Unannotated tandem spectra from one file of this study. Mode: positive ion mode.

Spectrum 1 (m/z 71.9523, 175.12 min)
40.004 [1]
40.162 [3]
42.035 [26]
42.059 [1]
44.050 [73]
45.034 [29]
55.053 [8]
55.935 [79]
56.050 [94]
56.084 [2]
57.058 [9]
57.397 [7]
71.952 [100]

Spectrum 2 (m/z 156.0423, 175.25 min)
51.940 [99]
67.935 [100]
67.962 [8]
68.933 [20]
70.066 [32]
72.937 [47]
83.930 [43]
84.936 [30]
85.066 [8]
86.951 [60]
93.967 [49]

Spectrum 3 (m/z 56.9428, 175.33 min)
55.935 [100]
56.050 [2]
56.942 [27]
56.964 [13]

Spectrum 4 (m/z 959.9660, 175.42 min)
562.734 [3]
816.548 [27]
867.552 [5]
959.959 [100]

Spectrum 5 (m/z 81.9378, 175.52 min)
40.986 [58]
54.034 [52]
79.942 [100]
81.935 [49]

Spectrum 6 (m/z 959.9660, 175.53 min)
918.944 [22]
959.964 [100]

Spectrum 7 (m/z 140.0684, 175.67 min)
53.939 [12]
54.947 [100]
57.935 [11]
67.935 [10]
68.962 [8]
70.065 [4]
81.055 [26]
82.939 [1]
83.929 [36]
83.938 [27]
95.973 [28]
96.078 [26]
97.938 [15]
98.936 [17]
98.961 [7]
121.954 [8]

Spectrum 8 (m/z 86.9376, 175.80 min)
42.965 [45]
43.056 [57]
55.936 [63]
56.051 [11]
56.942 [19]
69.933 [100]
70.942 [61]
70.977 [1]

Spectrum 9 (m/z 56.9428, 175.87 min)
54.937 [4]
56.943 [100]

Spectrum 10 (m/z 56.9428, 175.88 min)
42.033 [17]
56.942 [100]

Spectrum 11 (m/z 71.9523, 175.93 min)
42.035 [36]
44.050 [73]
44.074 [2]
44.204 [2]
55.054 [13]
55.935 [36]
55.957 [3]
56.050 [6]
57.423 [1]
71.952 [100]

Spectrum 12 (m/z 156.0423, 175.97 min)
52.948 [49]
55.053 [26]
56.942 [18]
68.934 [100]
83.930 [35]
96.938 [62]
99.929 [88]
99.960 [5]
112.053 [40]
114.949 [19]

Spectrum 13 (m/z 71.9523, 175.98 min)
42.035 [61]
44.050 [85]
44.075 [2]
55.054 [47]
55.935 [15]
56.049 [15]
57.058 [6]
71.952 [100]

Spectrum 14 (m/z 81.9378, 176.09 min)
40.989 [25]
49.986 [31]
54.946 [50]
55.934 [17]
78.941 [27]
80.049 [100]
80.088 [2]

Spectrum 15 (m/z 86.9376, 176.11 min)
40.970 [17]
44.050 [30]
53.939 [16]
56.942 [28]
56.961 [10]
56.980 [2]
58.941 [33]
58.968 [1]
69.934 [100]
70.943 [77]

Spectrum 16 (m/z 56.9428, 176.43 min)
42.034 [8]
56.943 [100]

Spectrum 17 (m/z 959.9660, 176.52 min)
309.030 [2]
959.966 [100]

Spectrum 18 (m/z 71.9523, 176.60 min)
40.189 [4]
40.266 [3]
42.033 [8]
43.953 [15]
44.050 [100]
44.074 [2]
55.053 [4]
55.935 [47]
55.957 [32]
56.050 [37]
56.078 [1]
57.058 [62]
71.952 [94]

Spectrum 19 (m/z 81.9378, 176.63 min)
41.042 [5]
67.042 [100]
81.938 [44]

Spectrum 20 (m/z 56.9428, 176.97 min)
42.033 [12]
56.942 [100]

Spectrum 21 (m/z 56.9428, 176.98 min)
55.935 [100]
56.943 [56]
56.965 [21]

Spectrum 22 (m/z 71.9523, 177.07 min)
40.047 [2]
40.184 [3]
42.033 [15]
44.050 [82]
55.056 [15]
55.076 [1]
55.350 [2]
55.935 [20]
55.957 [30]
55.983 [1]
56.050 [20]
56.067 [2]
57.058 [6]
71.952 [100]

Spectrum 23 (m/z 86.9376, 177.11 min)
43.042 [2]
44.049 [22]
53.939 [8]
55.935 [6]
56.964 [12]
57.933 [5]
58.066 [7]
67.934 [6]
69.072 [7]
69.934 [15]
70.942 [100]
70.974 [2]

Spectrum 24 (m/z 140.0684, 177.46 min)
50.996 [24]
51.024 [1]
51.940 [33]
52.999 [8]
53.940 [30]
54.947 [100]
54.988 [3]
57.934 [8]
67.935 [26]
81.934 [5]
81.944 [3]
82.936 [5]
83.931 [98]
95.974 [6]
96.078 [44]
121.954 [25]
122.972 [4]

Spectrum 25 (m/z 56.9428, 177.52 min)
42.034 [11]
56.942 [100]

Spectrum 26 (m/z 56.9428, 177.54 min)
55.935 [100]
56.050 [2]
56.942 [39]
56.964 [11]
57.045 [2]

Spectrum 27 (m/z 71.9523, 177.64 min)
40.252 [5]
42.034 [100]
44.020 [8]
44.050 [35]
55.055 [76]
55.084 [3]
55.935 [49]
56.049 [55]
57.058 [50]
57.081 [3]
70.064 [15]
71.952 [52]

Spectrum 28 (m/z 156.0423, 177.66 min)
52.071 [10]
68.934 [63]
96.938 [100]
97.969 [46]
99.952 [84]
110.069 [97]
138.947 [9]

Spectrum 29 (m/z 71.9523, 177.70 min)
42.034 [100]
44.049 [77]
44.107 [3]
55.054 [21]
55.935 [59]
55.958 [5]
56.049 [26]
56.936 [5]
57.058 [37]
71.952 [85]

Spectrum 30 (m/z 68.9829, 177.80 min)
40.987 [94]
42.033 [100]

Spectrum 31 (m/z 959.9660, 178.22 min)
710.136 [5]
845.158 [24]
855.802 [5]
959.964 [100]

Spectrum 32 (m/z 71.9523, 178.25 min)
42.034 [12]
44.014 [13]
44.050 [95]
55.054 [24]
55.935 [59]
55.956 [21]
70.065 [12]
71.952 [100]

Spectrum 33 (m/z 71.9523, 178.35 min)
42.034 [28]
42.055 [2]
44.049 [17]
55.935 [27]
55.959 [6]
56.050 [12]
57.058 [53]
57.086 [1]
71.951 [100]

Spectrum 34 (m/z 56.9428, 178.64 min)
42.033 [2]
56.942 [100]

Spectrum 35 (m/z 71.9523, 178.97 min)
42.034 [3]
44.049 [8]
55.055 [17]
55.955 [7]
56.049 [8]
56.234 [3]
56.288 [7]
56.964 [7]
57.057 [10]
70.067 [10]
70.083 [2]
71.952 [100]

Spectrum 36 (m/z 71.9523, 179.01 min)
42.034 [26]
43.090 [2]
44.050 [45]
55.054 [47]
55.082 [1]
55.936 [30]
57.057 [23]
57.086 [1]
62.741 [2]
70.066 [6]
71.952 [100]

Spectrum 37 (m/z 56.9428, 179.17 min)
41.026 [6]
56.942 [100]

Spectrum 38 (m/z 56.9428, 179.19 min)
42.033 [3]
56.942 [100]

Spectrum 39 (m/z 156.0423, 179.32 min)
55.054 [47]
67.935 [32]
68.935 [39]
83.050 [100]
96.044 [74]
96.937 [23]

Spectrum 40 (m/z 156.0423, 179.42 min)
42.985 [20]
51.941 [45]
58.942 [41]
67.935 [47]
70.940 [36]
83.931 [69]
86.094 [10]
86.946 [23]
96.936 [100]
96.980 [3]
139.890 [4]

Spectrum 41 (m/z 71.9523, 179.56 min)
42.035 [15]
42.234 [1]
44.050 [46]
44.081 [2]
55.054 [55]
55.081 [2]
55.936 [28]
55.957 [13]
56.051 [5]
57.057 [37]
71.952 [100]

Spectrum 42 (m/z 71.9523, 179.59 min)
40.257 [2]
42.033 [3]
44.049 [80]
55.055 [8]
55.935 [34]
55.955 [8]
56.051 [8]
57.058 [41]
57.084 [1]
70.064 [12]
71.952 [100]

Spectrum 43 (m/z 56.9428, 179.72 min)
55.935 [100]
56.049 [2]
56.942 [28]
56.965 [14]
57.045 [1]

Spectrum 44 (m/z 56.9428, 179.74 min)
55.935 [100]
56.048 [2]
56.060 [1]
56.085 [1]
56.943 [41]
56.965 [19]

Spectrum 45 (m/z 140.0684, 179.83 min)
53.939 [5]
54.947 [100]
57.054 [23]
57.934 [10]
60.983 [3]
65.940 [20]
67.934 [18]
81.044 [11]
81.056 [7]
82.941 [10]
83.929 [39]
83.937 [21]
84.938 [12]
95.938 [7]
96.076 [25]
97.099 [2]
98.935 [6]
98.963 [12]
111.969 [4]
121.952 [31]
122.106 [3]
140.065 [1]

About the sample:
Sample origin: Homo sapiens
Instrument: 6545 Q-TOF LC/MS
Dose: 10 uL injection
Title: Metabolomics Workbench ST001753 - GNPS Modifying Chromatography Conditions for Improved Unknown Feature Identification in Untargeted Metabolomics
